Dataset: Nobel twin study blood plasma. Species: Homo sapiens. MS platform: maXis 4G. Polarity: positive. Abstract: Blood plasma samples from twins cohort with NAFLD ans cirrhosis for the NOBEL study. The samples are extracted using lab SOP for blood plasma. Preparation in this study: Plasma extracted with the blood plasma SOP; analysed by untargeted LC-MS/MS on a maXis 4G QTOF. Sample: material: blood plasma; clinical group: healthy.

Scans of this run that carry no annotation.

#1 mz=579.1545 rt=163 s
164.9855 6,
213.0839 6,
261.9877 8,
268.8665 6,
277.8149 7,
281.1351 7,
282.9591 7,
301.0723 100,
302.0729 11,
325.0138 6,
344.9948 6,
351.9109 6,
364.0859 7,
371.7102 7,
375.4248 8,
450.2281 6,
501.1578 9,
503.8383 7,
533.0055 8,
562.1027 7,
563.3119 6,
570.7363 10

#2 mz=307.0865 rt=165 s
134.0381 47,
134.0612 58,
156.0667 59,
158.9263 58,
179.0323 71,
189.0438 47,
193.0143 44,
202.1041 48,
204.0424 58,
215.0302 71,
227.0826 53,
228.9286 65,
244.0779 65,
252.9803 61,
262.1732 56,
268.0708 100,
283.0185 52,
287.1166 50,
289.1801 73,
305.0973 64,
305.1455 53,
305.1988 65

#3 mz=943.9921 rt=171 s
84.0459 20,
185.0402 28,
236.8643 16,
299.0852 16,
316.9507 19,
420.8833 16,
454.5296 15,
471.6906 16,
537.4376 15,
549.7835 16,
566.0150 19,
649.0829 15,
690.0388 16,
693.0797 23,
697.3274 19,
706.8641 17,
718.6505 20,
763.9989 15,
807.8301 16,
852.0755 15,
871.5302 17,
943.9897 100

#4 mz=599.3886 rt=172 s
102.0870 13,
115.0368 7,
123.1174 12,
126.0519 11,
159.0637 16,
184.1645 14,
198.0263 13,
202.1083 14,
216.1248 40,
291.0864 8,
309.0383 8,
324.2019 8,
325.1455 8,
372.2021 8,
405.1986 10,
421.1249 8,
445.0228 7,
507.9978 9,
509.2527 8,
556.2975 11,
560.7486 8,
599.3965 100

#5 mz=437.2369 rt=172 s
83.0217 3,
86.0976 7,
101.0708 3,
157.0811 3,
176.1140 3,
185.1289 4,
203.1073 3,
219.0778 3,
220.1090 5,
221.0614 3,
222.9415 3,
235.1661 4,
242.1548 3,
253.0997 3,
307.9122 3,
329.1803 4,
336.9171 3,
337.1302 3,
381.0904 3,
385.1965 3,
407.2046 3,
437.2352 100

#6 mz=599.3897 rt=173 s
102.0912 12,
173.0984 18,
173.1270 15,
211.1453 13,
216.0382 14,
216.1215 25,
250.0394 14,
293.1100 15,
322.0924 12,
324.2135 11,
351.1484 12,
385.2773 17,
386.4746 14,
399.2355 19,
407.0760 14,
418.9768 13,
446.6842 13,
471.4888 14,
557.4860 17,
587.0217 15,
596.0380 12,
599.3924 100

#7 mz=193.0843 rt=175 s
80.9920 27,
123.1231 33,
123.9633 13,
133.0636 54,
134.9670 42,
135.0429 64,
138.0706 36,
148.0241 51,
151.1107 39,
158.9580 35,
161.0096 60,
167.0417 36,
172.0166 33,
184.0704 34,
193.0809 100

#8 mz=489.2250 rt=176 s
110.0721 27,
120.0805 16,
138.0676 6,
188.0735 11,
205.0956 6,
212.1195 10,
213.1254 6,
240.1119 7,
248.9710 7,
255.0357 9,
257.1422 16,
258.1449 8,
262.0464 14,
285.1411 20,
352.1640 8,
353.1437 7,
392.1130 6,
431.2361 7,
458.7288 8,
482.0242 6,
486.1655 6,
489.2290 100

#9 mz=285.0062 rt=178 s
117.0585 19,
131.0729 4,
143.0713 17,
144.0746 5,
145.0533 6,
158.0811 6,
197.9733 4,
223.9710 20,
225.9688 40,
226.9735 5,
237.0003 4,
238.9988 8,
265.9869 19,
266.9868 14,
267.9784 100,
268.9811 13,
285.0064 11

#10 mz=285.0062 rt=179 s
109.0664 5,
117.0566 10,
143.0714 23,
145.0499 14,
158.0854 11,
169.0509 7,
187.0640 6,
197.9741 6,
202.1070 7,
209.9741 9,
223.0585 4,
223.9711 23,
224.9759 9,
225.9695 61,
226.9724 7,
265.9826 29,
266.9854 12,
267.9814 100,
268.9589 6,
268.9861 24,
283.0072 7,
285.0075 14

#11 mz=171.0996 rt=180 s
84.9580 7,
86.0928 6,
109.0768 7,
109.1033 7,
110.9759 7,
113.9530 8,
125.0975 14,
125.9866 4,
128.0670 6,
130.0633 7,
132.0698 8,
144.0476 6,
146.9926 6,
147.9398 6,
149.9387 11,
150.9744 9,
153.0971 6,
154.0726 6,
154.0963 6,
155.1063 9,
165.0032 11,
171.0990 100

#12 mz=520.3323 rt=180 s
89.0674 26,
111.0754 22,
131.0750 29,
133.0889 23,
134.0893 28,
163.1507 25,
165.0563 23,
177.1117 69,
195.0491 23,
201.1187 43,
229.0763 33,
290.8997 28,
311.0871 25,
374.0746 25,
431.0951 23,
469.1973 23,
498.4881 44,
503.3107 88,
503.3771 23,
504.3160 68,
507.4954 65,
520.3285 100

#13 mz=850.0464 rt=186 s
111.0473 6,
174.9704 5,
175.9875 9,
185.0963 5,
230.9228 7,
319.1757 6,
335.1279 6,
359.9467 5,
391.9333 5,
411.9361 10,
420.9501 6,
431.9517 10,
495.9386 5,
570.1097 5,
662.9305 5,
676.0058 7,
689.4569 6,
731.1194 5,
808.0018 100,
809.0156 12,
847.9261 6,
850.0493 20

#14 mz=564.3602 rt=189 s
131.0736 43,
133.0886 90,
149.9496 39,
178.1190 38,
222.0581 51,
271.1290 36,
299.1132 38,
310.0432 34,
311.0188 37,
325.1150 39,
345.0779 37,
368.1221 43,
379.9023 33,
407.0435 33,
432.0341 34,
440.4591 36,
469.1076 35,
481.1620 37,
485.2509 34,
503.3184 75,
547.3304 100,
564.3559 92

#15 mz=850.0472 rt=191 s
130.0658 7,
148.1534 6,
182.0822 7,
188.0690 7,
221.9481 7,
270.0103 7,
271.1469 8,
301.9502 9,
322.1452 7,
371.9762 8,
449.9618 7,
495.0896 8,
532.9328 7,
603.7343 9,
635.9736 7,
638.0259 8,
660.0901 7,
767.9979 8,
781.1347 7,
808.0037 100,
809.0038 33,
844.2629 10

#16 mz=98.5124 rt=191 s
78.9952 10,
86.0048 10,
87.0048 100,
96.0093 47,
97.0080 8

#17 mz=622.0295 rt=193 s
132.1015 5,
155.0848 4,
169.1246 3,
186.9610 4,
201.1251 5,
210.9204 3,
227.9261 13,
245.9361 4,
270.0052 4,
274.9281 3,
285.9521 3,
309.9571 3,
311.9525 3,
352.1595 2,
393.9601 5,
477.9890 7,
510.9593 3,
539.4420 3,
539.9915 6,
551.6118 2,
558.0190 5,
622.0283 100

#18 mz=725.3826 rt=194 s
86.0970 7,
126.0575 6,
130.0628 6,
159.0901 6,
167.0850 8,
170.0626 6,
173.1281 13,
201.1189 11,
255.0150 7,
274.1215 7,
428.2382 7,
515.2582 6,
566.0500 7,
607.6647 8,
607.9949 10,
626.6803 9,
639.9275 6,
645.3631 12,
646.3561 6,
708.3732 6,
716.8749 6,
725.3839 100

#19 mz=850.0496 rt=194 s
141.1027 8,
222.1699 8,
233.1137 8,
245.9298 9,
246.9185 8,
312.1446 7,
314.9767 8,
420.9989 8,
426.3230 7,
432.9305 13,
454.9175 8,
483.2254 8,
516.9536 7,
649.1763 8,
675.9732 15,
725.2499 7,
725.3806 12,
725.8922 13,
744.3626 7,
763.7828 7,
807.9998 100,
809.0200 24

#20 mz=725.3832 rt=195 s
121.0347 12,
157.0979 21,
159.0944 26,
173.1266 13,
183.0796 13,
201.1214 24,
324.1505 13,
402.2241 16,
453.1914 17,
455.7540 21,
480.7495 15,
524.2552 13,
527.3107 12,
538.7720 13,
572.9050 13,
577.4651 13,
586.2889 13,
620.8998 11,
659.8438 25,
702.0163 12,
723.5626 13,
725.3862 100

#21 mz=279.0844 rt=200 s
117.0697 6,
132.0803 4,
137.9644 2,
145.0473 5,
157.0963 3,
177.0573 4,
194.9416 3,
197.1168 3,
198.0205 3,
208.9471 5,
212.9838 3,
225.0770 3,
233.0520 4,
233.1369 3,
235.0963 4,
256.0658 4,
261.0760 37,
261.1061 4,
261.1396 3,
263.1322 3,
267.9859 4,
279.0864 100

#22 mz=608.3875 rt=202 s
89.0609 24,
133.0840 43,
159.1132 29,
173.1267 26,
176.0730 23,
182.0827 18,
201.1239 24,
228.1343 35,
263.1644 24,
316.0686 20,
336.1562 24,
342.1974 18,
367.1418 22,
370.1497 18,
464.8942 21,
467.0141 23,
475.2805 19,
528.2731 18,
535.8975 22,
591.3572 54,
605.2723 21,
608.3820 100

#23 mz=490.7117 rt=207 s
86.0947 4,
110.0715 27,
111.0723 4,
130.0643 6,
137.0589 3,
252.1006 3,
281.0849 3,
325.1015 3,
326.0826 5,
348.1336 4,
381.1498 4,
404.6750 3,
411.1574 3,
434.1697 10,
434.6726 4,
459.1780 3,
468.2197 3,
475.2137 3,
475.7059 3,
481.7020 4,
484.1669 5,
490.7091 100

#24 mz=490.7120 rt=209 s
86.0962 13,
110.0520 6,
110.0704 8,
148.0893 5,
200.0769 5,
202.0534 6,
204.9645 6,
207.0282 7,
217.0869 8,
223.0795 5,
238.0774 6,
253.1056 7,
306.1352 6,
313.1646 5,
316.1009 10,
336.9897 5,
340.1204 6,
404.1673 5,
409.0085 6,
426.1599 5,
434.6753 7,
490.7129 100

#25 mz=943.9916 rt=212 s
129.0517 17,
167.0800 18,
172.1084 19,
173.1284 38,
181.0963 17,
196.9872 16,
227.0625 19,
282.9927 20,
306.1232 21,
324.1443 24,
435.9352 17,
440.8755 17,
627.1941 20,
677.3788 24,
685.4031 22,
785.0610 16,
884.0947 17,
914.1537 22,
925.8632 17,
940.5013 29,
942.4755 100,
944.0021 55

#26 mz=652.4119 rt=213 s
87.0459 25,
89.0610 40,
131.0732 10,
133.0870 33,
134.0899 8,
173.0712 8,
177.1185 17,
214.1414 8,
266.1546 8,
301.1191 10,
309.1910 9,
417.2007 8,
470.8801 10,
508.7612 8,
530.3301 8,
556.3110 8,
559.1796 9,
635.3852 45,
636.3926 17,
649.1091 10,
649.2694 8,
652.4074 100

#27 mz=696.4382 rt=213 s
89.0584 80,
129.1065 21,
133.0855 50,
155.0874 18,
169.1306 22,
177.1160 18,
246.1134 18,
256.0520 20,
376.1207 23,
378.9476 22,
393.0957 20,
397.8982 19,
399.9175 24,
432.7387 18,
469.9362 19,
540.4434 19,
581.8326 20,
606.8255 18,
640.2324 19,
679.4167 60,
691.8806 19,
696.4447 100

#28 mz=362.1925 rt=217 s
80.0571 7,
89.0610 22,
98.9849 6,
102.0694 7,
123.1234 7,
133.0857 25,
146.0972 6,
167.0698 6,
188.0983 7,
193.1421 6,
205.0266 6,
207.0589 6,
221.1337 7,
241.1178 6,
245.0096 7,
254.1401 5,
255.1112 8,
313.1171 5,
337.9565 7,
341.1164 5,
360.1810 7,
362.1929 100

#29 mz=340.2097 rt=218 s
80.0555 29,
89.0593 100,
102.0698 18,
111.0748 9,
124.0803 21,
133.0858 60,
134.1022 9,
146.0980 9,
151.0961 12,
155.0992 12,
156.9990 9,
164.1026 13,
167.0686 9,
174.9605 15,
175.1516 10,
177.1233 13,
177.1926 12,
197.0178 13,
221.1393 18,
254.0199 10,
297.1602 11,
297.2542 9

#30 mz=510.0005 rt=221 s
87.9007 16,
95.0146 14,
116.0697 14,
129.0725 14,
155.0804 16,
159.0217 18,
161.0914 19,
197.1351 15,
212.1655 15,
244.8185 23,
251.1735 16,
257.1575 14,
287.2168 14,
315.1989 22,
333.1291 100,
336.1151 15,
372.1764 19,
379.0765 15,
386.9538 17,
454.3896 21,
475.9124 15,
494.2030 20

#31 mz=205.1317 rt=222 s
84.9618 8,
113.0254 10,
117.9502 7,
121.0634 8,
133.0692 12,
136.0446 9,
144.0417 9,
145.0978 5,
159.0205 9,
161.0765 9,
164.1211 18,
169.0850 10,
178.1191 42,
179.0389 11,
181.0158 10,
183.0235 6,
187.9634 11,
188.0778 11,
196.1344 9,
205.1333 100

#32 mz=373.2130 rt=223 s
89.0592 100,
133.0857 50,
144.0782 20,
151.0893 7,
159.0866 6,
160.9758 6,
166.0929 14,
177.1188 14,
199.1324 11,
203.0616 11,
208.0412 6,
210.1130 22,
221.1404 9,
245.0582 8,
257.1314 6,
283.1723 14,
287.0851 7,
304.1310 7,
342.9943 6,
343.1543 6,
345.9605 7,
371.1927 6

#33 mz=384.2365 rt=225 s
80.0548 20,
89.0602 100,
111.0729 20,
120.0768 22,
124.0803 29,
131.0701 26,
133.0857 61,
143.0943 24,
168.1059 20,
171.0515 18,
171.0774 16,
177.1140 89,
183.1435 19,
205.1314 53,
209.0829 18,
221.1372 20,
242.0140 22,
256.0321 20,
305.9828 18,
313.1993 20,
327.1303 17,
345.0577 16

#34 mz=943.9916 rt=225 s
104.1128 12,
119.0666 12,
164.9209 13,
226.1208 15,
255.9810 12,
274.1032 23,
335.2355 16,
352.0825 13,
377.0173 12,
526.0825 15,
649.1468 13,
657.9330 12,
710.1426 20,
731.2903 13,
737.6552 25,
742.4818 14,
774.3381 14,
777.5748 13,
822.9205 18,
841.2047 19,
852.1712 13,
943.9918 100

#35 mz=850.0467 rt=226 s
167.0128 6,
177.9858 6,
182.9923 6,
205.1357 6,
225.9203 7,
227.9296 8,
254.9723 10,
299.1393 7,
319.9345 7,
371.0450 6,
406.9894 6,
531.8516 7,
555.2005 6,
629.0663 7,
655.9753 12,
693.9832 8,
795.2817 6,
807.9997 100,
809.0082 14,
847.4547 6,
848.4352 7,
850.0564 22

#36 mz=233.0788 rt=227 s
84.9582 21,
97.0640 14,
101.0639 11,
114.0629 15,
119.0456 11,
123.0806 12,
125.9855 26,
133.9768 11,
137.0880 12,
145.0168 8,
153.0240 13,
163.0215 15,
163.1148 13,
173.0498 15,
181.0365 14,
183.0243 12,
187.1904 15,
197.0404 8,
200.0364 15,
202.0343 13,
205.0949 14,
233.0753 100

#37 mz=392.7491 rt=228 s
89.0598 100,
94.0362 10,
102.0686 15,
124.0825 9,
133.0853 50,
134.0928 9,
144.0740 20,
149.0260 11,
155.1007 27,
173.0796 9,
177.1152 75,
188.1019 19,
193.0024 8,
199.1233 30,
217.0012 8,
221.1391 16,
222.1214 9,
289.1031 8,
299.1320 8,
329.0537 9,
349.1552 9,
373.2307 10

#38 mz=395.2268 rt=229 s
89.0607 100,
90.0492 16,
102.0681 32,
111.0723 20,
133.0883 95,
155.0971 14,
166.0901 31,
173.0844 17,
177.1095 36,
201.0791 15,
217.1082 15,
221.1376 41,
225.0299 17,
232.1318 21,
249.0242 14,
249.1237 14,
283.9886 14,
285.1716 14,
333.1170 16,
349.1398 15,
373.2258 15,
376.1787 18

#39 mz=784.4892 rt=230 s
87.0461 14,
89.0592 27,
126.0537 13,
165.0880 13,
177.1140 22,
179.1171 14,
250.9255 17,
274.0932 14,
282.9507 15,
373.1382 12,
382.2010 12,
394.0728 14,
447.5441 15,
451.0766 12,
472.0568 13,
508.1776 14,
633.7657 15,
638.9393 18,
662.0668 13,
767.4489 34,
768.4811 30,
784.4843 100

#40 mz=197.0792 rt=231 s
84.9618 17,
113.0971 7,
116.1044 11,
121.0650 11,
146.9992 10,
147.0685 8,
154.9833 10,
157.0973 6,
178.0861 10,
180.1023 10,
181.0536 8,
181.1218 10,
185.0272 5,
189.0448 11,
195.0399 13,
197.0759 100

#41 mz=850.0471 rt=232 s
129.1052 8,
154.0991 7,
164.9610 8,
212.9152 7,
227.9265 8,
238.1748 9,
245.9354 9,
265.0150 8,
339.9456 10,
382.0803 8,
411.1769 7,
550.2473 7,
583.9776 15,
589.6925 10,
665.4995 8,
714.5734 7,
783.7761 8,
807.9987 100,
809.0026 16,
809.9940 7,
821.7392 10,
850.0450 9

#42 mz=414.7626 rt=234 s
89.0592 69,
102.0676 14,
124.0807 13,
133.0867 100,
148.9532 8,
155.1006 24,
164.1038 8,
166.0910 9,
177.1149 31,
178.1207 14,
186.0981 7,
196.9791 7,
199.1253 25,
205.0808 7,
221.1402 10,
243.1468 8,
263.1517 8,
265.1611 7,
283.1771 16,
287.1245 8,
357.1161 12,
406.2407 13

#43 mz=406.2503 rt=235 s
80.0550 18,
89.0606 100,
133.0860 73,
155.0991 9,
162.0912 9,
169.0644 12,
175.1052 12,
177.1100 50,
199.1257 29,
203.0844 12,
205.9999 10,
221.1391 14,
229.0909 15,
238.9797 9,
244.0973 8,
247.0462 12,
265.1555 8,
278.9857 9,
281.1349 9,
320.1376 8,
345.1767 11,
357.2439 9

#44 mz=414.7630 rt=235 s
89.0606 100,
99.9838 19,
102.0710 23,
122.0659 18,
133.0846 94,
155.0995 73,
177.1131 69,
188.1029 20,
199.1307 41,
200.1225 26,
221.1380 54,
243.1586 22,
255.0471 23,
273.1411 22,
309.0714 18,
311.1146 19,
321.2444 19,
327.1513 17,
333.0794 19,
371.1693 18,
378.1439 25,
406.7670 19

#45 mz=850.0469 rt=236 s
200.0209 10,
227.1223 8,
237.9364 6,
245.9353 10,
247.8993 8,
249.1050 7,
299.9234 16,
323.1715 11,
366.7591 7,
390.9315 7,
441.1347 7,
515.9473 7,
536.9345 8,
646.7021 6,
651.0386 7,
675.9911 15,
680.5894 7,
789.4569 8,
807.9995 100,
820.7430 7,
847.4533 9,
850.0517 12

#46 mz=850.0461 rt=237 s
169.0498 9,
236.9674 8,
245.9415 12,
247.0044 7,
247.9260 8,
248.9224 14,
264.1376 7,
449.9605 8,
524.9638 7,
606.3927 7,
645.1399 7,
675.9789 7,
693.9738 11,
789.4435 8,
807.5472 9,
808.0065 100,
809.0092 20,
809.4464 7,
846.6273 7,
847.4537 25,
848.4476 16,
850.0532 10

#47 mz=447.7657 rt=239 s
80.0542 27,
89.0598 69,
133.0870 100,
144.0776 28,
146.0935 13,
166.0858 18,
177.1143 51,
188.1031 14,
199.1271 16,
203.0686 16,
210.1212 17,
221.1392 18,
232.1292 21,
254.1402 14,
274.1403 18,
289.1799 16,
327.0350 14,
395.2322 13,
396.0956 13,
428.2750 14,
439.2423 24,
446.2339 13

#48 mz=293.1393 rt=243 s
183.0849 14,
185.1120 14,
211.0880 23,
212.0930 23,
213.1010 13,
224.1116 17,
225.1075 31,
227.1158 28,
228.1224 18,
239.1106 10,
240.1286 15,
254.1237 12,
257.1306 11,
261.1284 11,
267.1158 17,
271.1499 12,
279.1415 34,
284.1312 13,
285.1199 31,
286.1331 49,
287.1423 16,
293.1411 100

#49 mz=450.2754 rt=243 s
87.0457 13,
89.0600 100,
102.0680 41,
124.0812 42,
133.0871 92,
146.0901 23,
155.1015 40,
164.1040 12,
177.1124 38,
203.0711 19,
207.0366 14,
219.0787 12,
221.1377 28,
237.0894 11,
243.1486 11,
256.1211 12,
298.0279 12,
309.1932 14,
332.0868 17,
354.1205 18,
373.0923 11,
431.8126 12

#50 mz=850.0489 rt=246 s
164.9586 10,
243.9453 12,
248.9180 8,
269.1340 7,
269.1933 7,
277.0941 8,
299.9205 7,
312.1840 12,
345.1558 8,
427.9119 10,
442.5203 8,
447.9784 8,
543.9543 15,
576.1275 7,
587.0796 8,
630.0947 16,
669.8412 7,
808.0013 100,
808.9952 14,
810.0180 9,
821.2805 8,
822.6201 7

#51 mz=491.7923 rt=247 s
89.0604 100,
124.0806 33,
133.0871 86,
164.1065 24,
165.0624 19,
166.0901 25,
177.1157 21,
188.1035 62,
199.1523 20,
221.1389 38,
232.1243 71,
243.1546 39,
254.1408 28,
295.0718 21,
321.1574 20,
365.1517 21,
374.3779 25,
436.7708 22,
451.0133 22,
480.7861 30,
483.2792 85,
483.7786 23

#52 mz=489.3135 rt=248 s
121.0618 19,
125.0028 21,
133.0868 100,
155.1020 33,
177.1119 34,
185.0944 19,
189.0899 23,
199.1230 18,
210.1156 24,
263.1934 20,
270.0673 19,
300.0699 21,
311.1294 18,
315.0114 18,
317.0636 27,
320.0650 22,
429.2091 22,
444.0293 25,
446.0868 18,
472.2950 23,
483.2770 53,
484.2909 19

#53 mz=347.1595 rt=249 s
101.0255 15,
109.0627 8,
137.0987 9,
139.1145 8,
147.0929 9,
172.1006 10,
187.1283 17,
200.0977 9,
201.0756 8,
206.0382 8,
214.1098 12,
215.1195 78,
216.1193 8,
217.0901 8,
264.0482 12,
269.1291 11,
288.1013 12,
296.1034 7,
301.1579 10,
314.1308 8,
315.1317 30,
347.1638 100

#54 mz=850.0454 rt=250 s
83.0888 7,
149.0109 8,
222.0830 7,
227.9228 9,
232.0313 8,
246.9224 16,
254.9689 11,
255.0961 7,
287.1315 9,
299.8466 8,
334.3687 8,
342.8635 7,
391.9349 8,
472.9905 6,
481.6891 8,
497.2579 7,
627.9747 7,
653.4589 10,
660.1584 7,
808.0022 100,
808.9928 22,
850.0565 7

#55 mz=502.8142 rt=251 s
87.0451 22,
89.0611 100,
133.0861 80,
144.0785 50,
145.8297 17,
155.0998 28,
156.1041 14,
172.9464 18,
177.1103 40,
199.1336 18,
218.1062 15,
218.1946 14,
221.1401 25,
231.0555 17,
266.0020 17,
293.1487 22,
311.1619 19,
329.1736 30,
404.9417 19,
458.9911 19,
494.3048 22,
501.2243 22

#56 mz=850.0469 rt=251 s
165.9463 9,
183.1427 5,
185.9527 8,
221.9503 5,
225.9316 6,
228.9111 9,
243.9315 6,
245.9414 6,
329.0620 5,
346.9839 6,
354.8423 5,
431.9420 11,
490.1081 6,
513.5594 7,
646.0743 6,
655.0168 6,
675.9749 8,
739.0386 5,
807.9131 7,
808.0038 100,
809.0090 15,
850.0564 16

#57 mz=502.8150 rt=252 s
89.0592 100,
103.0383 27,
133.0848 46,
161.1378 20,
177.1147 31,
188.1022 44,
197.0495 22,
203.9748 26,
207.0691 22,
243.1505 30,
250.7876 19,
254.1402 39,
256.0612 33,
316.0176 23,
329.2141 22,
331.1747 21,
372.1702 22,
380.4704 21,
408.6852 20,
459.0641 18,
487.2844 19,
501.2646 22

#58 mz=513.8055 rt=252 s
89.0591 66,
102.0676 16,
133.0848 61,
141.0193 39,
144.0839 23,
155.1035 18,
161.1318 16,
167.1127 25,
184.0725 16,
188.1096 17,
210.1150 18,
253.1956 92,
271.2022 52,
299.1976 100,
300.2088 47,
303.2314 16,
317.2119 36,
323.8385 18,
335.2279 24,
378.2526 18,
494.2386 19,
513.8028 24

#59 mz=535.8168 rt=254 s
89.0528 40,
109.1023 21,
133.0879 23,
144.0806 39,
185.1039 28,
188.1041 24,
203.0706 22,
269.1315 23,
276.1579 26,
286.1229 23,
303.0309 21,
346.9530 21,
357.2065 21,
425.6901 22,
428.0030 23,
472.7457 23,
505.7767 25,
517.3256 29,
518.1723 23,
527.3077 53,
533.2385 100,
534.2505 38

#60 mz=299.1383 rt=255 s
83.0884 9,
84.0822 10,
110.0733 11,
111.0816 8,
120.0815 12,
132.1055 9,
157.0926 9,
177.1199 10,
183.1063 10,
198.1151 8,
212.1337 10,
223.1689 10,
229.0794 15,
238.8954 10,
239.1223 13,
241.1416 16,
253.1946 12,
257.1278 9,
271.1409 13,
285.1230 9,
291.1247 9,
299.1414 100

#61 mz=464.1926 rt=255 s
115.0549 4,
137.0615 11,
203.0709 61,
204.0720 5,
288.1603 100,
289.1656 23,
290.1708 10,
464.1957 60

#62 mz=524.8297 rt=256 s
86.0986 13,
89.0608 33,
120.0910 12,
133.0862 60,
137.0580 13,
147.1157 12,
161.0936 12,
177.0383 16,
177.1123 32,
197.0214 12,
201.1257 14,
208.9169 12,
245.0348 15,
255.1761 23,
299.1916 16,
311.1951 23,
329.2103 24,
347.2246 100,
348.2278 13,
372.9985 15,
451.9764 13,
523.2661 18

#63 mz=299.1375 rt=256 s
145.9223 6,
174.8955 6,
194.0956 8,
195.0901 9,
197.1080 23,
206.0791 13,
210.0873 10,
212.1350 8,
213.0509 7,
216.9229 6,
220.1186 7,
225.1023 17,
226.1142 10,
237.1086 6,
239.1282 7,
240.1239 11,
255.1168 6,
271.1447 25,
272.1493 8,
283.1127 6,
284.1230 6,
299.1395 100
